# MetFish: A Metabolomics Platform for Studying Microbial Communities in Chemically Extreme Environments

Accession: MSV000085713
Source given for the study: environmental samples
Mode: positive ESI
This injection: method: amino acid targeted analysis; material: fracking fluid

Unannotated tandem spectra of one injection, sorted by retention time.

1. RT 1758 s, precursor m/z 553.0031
130.066 6
158.060 11
174.092 9
186.092 7
234.059 8
251.085 17
273.892 6
291.902 6
303.117 10
319.148 28
329.954 93
330.957 7
347.965 100
348.967 8
378.138 5

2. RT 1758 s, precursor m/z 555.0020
169.091 6
174.092 8
186.092 5
202.069 58
203.076 5
235.047 10
266.031 6
275.890 7
293.901 7
319.148 8
329.954 14
330.957 8
331.953 89
332.956 7
347.965 17
348.967 8
349.964 100
350.967 8

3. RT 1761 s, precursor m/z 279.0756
149.023 11
153.004 8
157.089 47
170.096 15
171.015 14
171.104 31
172.076 51
186.092 8
188.053 16
202.069 12
203.076 27
207.088 7
223.076 11
225.098 17
235.049 29
264.093 100
265.096 12
271.062 15

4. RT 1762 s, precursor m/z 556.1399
169.091 7
171.104 4
174.092 5
186.092 5
201.112 5
202.069 100
203.073 9
235.048 14
311.295 7
319.147 6
331.953 18
332.956 13
333.949 4
349.964 24
350.967 14
351.960 6

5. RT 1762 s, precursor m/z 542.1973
57.071 6
61.084 10
157.088 6
158.060 10
171.104 7
172.076 11
174.092 23
186.092 6
188.053 8
202.069 44
203.074 5
203.093 5
234.059 6
319.148 100
320.152 12
354.080 7
378.150 10
425.161 6

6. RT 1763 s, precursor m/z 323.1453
88.080 5
89.087 19
104.074 6
157.089 13
160.076 6
170.097 8
171.105 49
172.076 14
172.108 5
174.092 13
186.091 2
203.095 18
204.098 2
218.064 3
220.080 4
221.051 3
308.123 7
323.146 100

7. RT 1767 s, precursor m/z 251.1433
105.071 5
170.097 4
171.104 7
236.062 100
237.063 15

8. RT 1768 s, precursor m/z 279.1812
149.024 9
153.004 8
157.089 40
170.096 7
171.014 19
171.105 18
172.076 49
173.080 5
203.077 7
207.087 8
223.077 5
225.097 20
235.048 7
264.093 100
265.096 10
279.178 10

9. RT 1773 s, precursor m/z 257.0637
171.105 5
241.037 100
242.040 18
257.064 49

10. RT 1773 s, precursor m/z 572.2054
239.041 12
254.065 100
255.068 9
319.148 37

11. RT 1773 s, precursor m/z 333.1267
57.071 5
84.082 17
165.978 5
166.986 100
167.989 5
186.092 48
187.096 4
202.087 6
250.054 10
252.069 8
319.050 4
333.127 7

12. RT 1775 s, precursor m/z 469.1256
154.065 6
155.073 34
168.081 9
169.089 33
170.096 6
172.076 9
174.092 12
186.092 6
188.053 20
189.061 100
190.065 8
203.095 6
204.048 13
205.056 19
235.067 8
254.065 7
355.127 10
407.089 7
